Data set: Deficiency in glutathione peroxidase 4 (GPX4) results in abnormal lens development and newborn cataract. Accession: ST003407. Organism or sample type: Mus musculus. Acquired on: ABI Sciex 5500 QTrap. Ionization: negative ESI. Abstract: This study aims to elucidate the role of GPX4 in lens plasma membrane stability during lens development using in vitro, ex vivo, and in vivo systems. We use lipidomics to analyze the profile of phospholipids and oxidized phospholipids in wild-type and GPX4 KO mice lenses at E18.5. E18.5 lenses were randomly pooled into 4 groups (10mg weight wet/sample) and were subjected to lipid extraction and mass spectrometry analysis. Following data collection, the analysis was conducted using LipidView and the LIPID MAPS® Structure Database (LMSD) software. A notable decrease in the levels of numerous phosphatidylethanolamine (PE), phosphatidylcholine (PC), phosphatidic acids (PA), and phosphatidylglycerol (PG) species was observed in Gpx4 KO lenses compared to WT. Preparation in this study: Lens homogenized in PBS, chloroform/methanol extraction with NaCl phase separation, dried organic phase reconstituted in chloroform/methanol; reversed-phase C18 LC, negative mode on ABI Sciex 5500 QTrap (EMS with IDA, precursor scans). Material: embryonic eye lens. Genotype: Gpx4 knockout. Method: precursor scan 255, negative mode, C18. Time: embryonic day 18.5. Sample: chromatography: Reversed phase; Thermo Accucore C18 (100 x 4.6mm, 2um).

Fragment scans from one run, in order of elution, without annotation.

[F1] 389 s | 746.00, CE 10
428.92 / 3826 | 501.97 / 4480 | 546.03 / 3606 | 597.97 / 3716 | 605.95 / 3552 | 665.86 / 3552 | 685.93 / 5576 | 705.89 / 3662 | 725.93 / 5576 | 745.92 / 10000

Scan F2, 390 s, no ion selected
302.55 / 6152 | 358.79 / 5127 | 377.60 / 4102 | 421.31 / 4871 | 429.25 / 10000 | 452.75 / 4102 | 474.60 / 4871 | 493.92 / 5127 | 509.10 / 5898 | 751.50 / 4614

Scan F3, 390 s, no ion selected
338.52 / 3879 | 359.07 / 10000 | 371.86 / 4329 | 399.37 / 8062 | 447.00 / 7163 | 467.64 / 2537 | 511.00 / 2686 | 520.25 / 3582 | 540.36 / 3135 | 778.00 / 4775

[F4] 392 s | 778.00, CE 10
362.08 / 6206 | 377.95 / 6206 | 381.02 / 6206 | 471.95 / 7241 | 480.27 / 10000 | 489.41 / 8276 | 492.09 / 9312 | 605.83 / 6895 | 718.42 / 8623 | 759.90 / 8965

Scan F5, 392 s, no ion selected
301.21 / 2800 | 318.43 / 4666 | 339.25 / 1067 | 355.21 / 2400 | 358.92 / 3333 | 395.25 / 1067 | 405.00 / 10000 | 525.18 / 1333 | 717.83 / 1866 | 778.00 / 1600

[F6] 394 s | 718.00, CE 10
341.05 / 3110 | 380.98 / 2732 | 493.92 / 2437 | 544.93 / 2732 | 553.87 / 2269 | 573.86 / 2732 | 617.98 / 3655 | 657.92 / 3025 | 697.91 / 3193 | 717.92 / 10000

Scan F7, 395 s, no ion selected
303.00 / 3901 | 339.50 / 3901 | 359.04 / 3901 | 373.14 / 4146 | 387.50 / 5122 | 400.31 / 5366 | 457.44 / 3171 | 580.25 / 3660 | 778.65 / 10000 | 807.13 / 2683

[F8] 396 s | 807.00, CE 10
562.95 / 3701 | 602.98 / 3831 | 622.91 / 3181 | 641.00 / 4026 | 642.87 / 5713 | 662.93 / 3767 | 706.85 / 3052 | 766.88 / 3896 | 786.84 / 5132 | 806.89 / 10000

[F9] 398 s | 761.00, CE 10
391.12 / 4219 | 508.97 / 3877 | 516.96 / 5034 | 525.18 / 5850 | 536.93 / 6465 | 596.88 / 7075 | 616.94 / 4150 | 720.97 / 4695 | 740.91 / 5781 | 760.89 / 10000

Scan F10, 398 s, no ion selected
667.73 / 10000

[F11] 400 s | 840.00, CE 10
156.06 / 891 | 172.11 / 10000 | 255.24 / 7241 | 597.99 / 742 | 655.90 / 1068 | 666.41 / 950 | 667.38 / 2671 | 819.93 / 1068 | 839.87 / 1039 | 840.24 / 2612

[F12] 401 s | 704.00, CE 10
396.04 / 3486 | 410.92 / 2800 | 415.95 / 2742 | 457.90 / 2742 | 519.89 / 5312 | 563.94 / 2971 | 643.93 / 4343 | 683.91 / 8174 | 703.92 / 10000 | 704.36 / 4800

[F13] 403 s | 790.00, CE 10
358.40 / 5190 | 419.27 / 9614 | 437.20 / 5962 | 439.15 / 6538 | 465.92 / 7500 | 477.93 / 5190 | 519.96 / 5000 | 527.90 / 8271 | 566.03 / 10000 | 789.93 / 5000

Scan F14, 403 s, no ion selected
667.79 / 10000

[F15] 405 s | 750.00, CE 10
408.00 / 4736 | 440.05 / 4736 | 459.90 / 4421 | 462.00 / 5264 | 565.92 / 4526 | 650.00 / 6841 | 669.95 / 7051 | 709.90 / 4841 | 729.95 / 4631 | 749.87 / 10000

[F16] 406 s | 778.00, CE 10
255.24 / 4768 | 379.95 / 6152 | 444.00 / 4922 | 495.85 / 5078 | 531.85 / 4614 | 549.98 / 4614 | 718.00 / 10000 | 737.99 / 5229 | 777.86 / 6924 | 778.05 / 5845

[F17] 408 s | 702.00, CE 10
364.97 / 2291 | 438.05 / 2744 | 497.91 / 2188 | 537.94 / 3716 | 557.91 / 3057 | 601.85 / 2361 | 642.04 / 2534 | 661.94 / 3472 | 681.96 / 4653 | 701.90 / 10000

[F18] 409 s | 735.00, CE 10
422.90 / 3750 | 490.88 / 3318 | 530.91 / 3076 | 554.98 / 3269 | 570.87 / 3462 | 614.91 / 3076 | 654.87 / 3125 | 674.89 / 4470 | 714.88 / 4087 | 734.89 / 10000

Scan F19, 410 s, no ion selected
302.11 / 5107 | 313.89 / 5747 | 338.84 / 6597 | 378.88 / 7446 | 400.71 / 6597 | 419.00 / 4468 | 492.00 / 4468 | 540.24 / 10000 | 721.50 / 8296 | 778.71 / 6382

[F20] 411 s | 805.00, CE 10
341.00 / 5000 | 438.90 / 4238 | 440.93 / 3586 | 578.89 / 3696 | 580.91 / 4348 | 598.96 / 4021 | 644.94 / 6846 | 745.40 / 4456 | 784.94 / 7827 | 804.90 / 10000

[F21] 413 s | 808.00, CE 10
312.24 / 6138 | 470.99 / 7729 | 541.90 / 6138 | 559.97 / 7271 | 575.97 / 6138 | 583.95 / 9316 | 747.86 / 6592 | 748.30 / 6138 | 768.01 / 7729 | 807.89 / 10000

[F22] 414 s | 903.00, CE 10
304.99 / 4824 | 405.01 / 6055 | 423.20 / 4736 | 462.94 / 4736 | 466.92 / 5352 | 532.90 / 5352 | 638.84 / 5791 | 678.95 / 6143 | 718.90 / 5703 | 902.90 / 10000

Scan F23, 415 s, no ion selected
302.58 / 1364 | 314.50 / 1212 | 324.60 / 2273 | 358.83 / 10000 | 378.76 / 5151 | 403.00 / 5000 | 429.22 / 1970 | 452.86 / 1818 | 531.43 / 1666 | 805.12 / 909

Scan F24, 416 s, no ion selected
303.90 / 8179 | 320.57 / 10000 | 338.50 / 4543 | 359.31 / 6362 | 379.59 / 5908 | 435.00 / 5454 | 505.00 / 5454 | 509.00 / 9541 | 700.00 / 5454 | 779.25 / 3181

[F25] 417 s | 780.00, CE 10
422.93 / 3611 | 442.95 / 4583 | 551.97 / 4307 | 555.94 / 3057 | 559.74 / 5278 | 565.98 / 7915 | 579.99 / 3611 | 595.80 / 2917 | 759.90 / 4167 | 779.90 / 10000

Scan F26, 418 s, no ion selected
322.73 / 2162 | 341.17 / 4866 | 359.12 / 4324 | 463.10 / 6216 | 470.00 / 3242 | 644.50 / 1081 | 718.50 / 1081 | 766.00 / 6484 | 778.76 / 10000 | 805.10 / 9189

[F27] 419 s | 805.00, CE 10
255.21 / 8374 | 368.02 / 5376 | 496.91 / 6250 | 540.93 / 5752 | 580.92 / 5752 | 600.89 / 6748 | 638.82 / 5127 | 745.39 / 10000 | 784.90 / 8750 | 804.94 / 9248

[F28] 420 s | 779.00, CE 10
255.22 / 6035 | 303.22 / 3694 | 455.00 / 4055 | 534.97 / 3784 | 698.85 / 5493 | 718.97 / 3694 | 719.40 / 6484 | 738.92 / 8647 | 758.89 / 6484 | 778.87 / 10000

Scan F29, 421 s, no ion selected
303.00 / 2712 | 321.00 / 2712 | 342.85 / 2712 | 359.06 / 8135 | 387.88 / 4575 | 485.21 / 3052 | 583.00 / 3052 | 745.08 / 3389 | 779.15 / 4575 | 806.71 / 10000

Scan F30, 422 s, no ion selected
314.30 / 2307 | 319.00 / 3333 | 324.97 / 9102 | 339.00 / 3845 | 351.00 / 2307 | 359.07 / 10000 | 485.25 / 3076 | 505.00 / 4231 | 512.42 / 2820 | 778.85 / 6025
